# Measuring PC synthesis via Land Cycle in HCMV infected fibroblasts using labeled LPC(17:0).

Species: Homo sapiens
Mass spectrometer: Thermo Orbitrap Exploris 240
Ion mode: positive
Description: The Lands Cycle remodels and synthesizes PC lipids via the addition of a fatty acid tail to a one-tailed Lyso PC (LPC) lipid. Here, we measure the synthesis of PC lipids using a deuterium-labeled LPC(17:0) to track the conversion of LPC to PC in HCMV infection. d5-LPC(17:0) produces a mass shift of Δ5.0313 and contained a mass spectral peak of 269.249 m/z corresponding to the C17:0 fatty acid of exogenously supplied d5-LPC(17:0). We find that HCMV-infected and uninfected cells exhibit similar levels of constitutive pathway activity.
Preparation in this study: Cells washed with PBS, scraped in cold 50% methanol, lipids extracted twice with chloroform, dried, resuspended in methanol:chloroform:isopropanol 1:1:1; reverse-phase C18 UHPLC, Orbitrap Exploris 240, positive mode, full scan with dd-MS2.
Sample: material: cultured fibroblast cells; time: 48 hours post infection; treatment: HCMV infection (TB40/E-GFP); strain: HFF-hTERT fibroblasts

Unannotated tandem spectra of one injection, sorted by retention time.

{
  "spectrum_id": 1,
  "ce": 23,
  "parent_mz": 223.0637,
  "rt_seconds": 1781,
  "peaks": [[86.1167, 162], [142.8469, 188], [202.0785, 999], [208.2589, 157], [223.0631, 841]]
}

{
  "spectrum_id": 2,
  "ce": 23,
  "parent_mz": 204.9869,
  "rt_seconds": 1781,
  "peaks": [[75.0628, 129], [88.9783, 162], [134.0963, 110], [202.0776, 509], [204.9872, 999]]
}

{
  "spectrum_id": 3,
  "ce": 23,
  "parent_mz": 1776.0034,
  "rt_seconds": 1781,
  "peaks": [[202.0779, 999], [203.0823, 193], [228.9660, 192], [307.2647, 179], [382.4295, 189], [432.6578, 212], [568.6773, 203], [575.8259, 190], [663.7512, 205], [1007.4673, 196], [1094.6896, 197], [1182.9681, 252], [1211.8358, 194]]
}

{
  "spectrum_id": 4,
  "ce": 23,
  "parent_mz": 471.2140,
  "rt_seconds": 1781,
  "peaks": [[92.0073, 109], [95.1331, 121], [102.8587, 115], [187.0505, 117], [202.0781, 767], [203.0813, 131], [228.9629, 522], [261.9696, 110], [471.2138, 999]]
}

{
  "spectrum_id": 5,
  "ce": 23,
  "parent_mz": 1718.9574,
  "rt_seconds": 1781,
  "peaks": [[202.0778, 999], [386.8882, 183], [1158.2766, 237], [1163.5709, 229]]
}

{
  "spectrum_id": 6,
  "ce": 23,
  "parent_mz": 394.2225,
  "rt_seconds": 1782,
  "peaks": [[52.0635, 182], [65.0473, 170], [88.9781, 289], [160.1360, 208], [201.0709, 200], [202.0780, 999], [203.0817, 268], [230.7780, 188], [367.7838, 193]]
}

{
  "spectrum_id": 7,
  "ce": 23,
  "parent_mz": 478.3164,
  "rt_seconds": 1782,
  "peaks": [[50.9541, 182], [52.9248, 206], [60.0321, 200], [66.0161, 189], [85.9891, 228], [115.1348, 185], [202.0778, 999], [203.0815, 205], [313.9679, 206], [441.7082, 198]]
}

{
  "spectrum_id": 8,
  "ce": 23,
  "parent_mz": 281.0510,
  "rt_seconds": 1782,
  "peaks": [[202.0781, 999], [240.7688, 204], [270.1630, 226], [281.0518, 523]]
}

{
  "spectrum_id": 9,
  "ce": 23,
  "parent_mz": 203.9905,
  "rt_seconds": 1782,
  "peaks": [[56.9743, 176], [61.0895, 167], [93.0869, 164], [125.9967, 157], [202.0777, 999], [203.9907, 967]]
}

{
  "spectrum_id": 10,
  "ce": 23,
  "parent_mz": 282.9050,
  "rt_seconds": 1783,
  "peaks": [[57.4380, 999], [59.3688, 760], [59.7042, 746], [61.4513, 874], [68.3320, 984], [69.5495, 844], [75.7633, 864], [77.7349, 817]]
}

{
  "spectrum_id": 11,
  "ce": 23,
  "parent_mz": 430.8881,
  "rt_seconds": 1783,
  "peaks": [[228.9698, 703], [301.2307, 597], [361.0264, 999], [402.7748, 582]]
}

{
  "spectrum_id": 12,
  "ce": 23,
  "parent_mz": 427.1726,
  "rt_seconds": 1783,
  "peaks": [[70.0107, 217], [98.0317, 213], [149.8615, 263], [326.4004, 221], [427.1734, 999]]
}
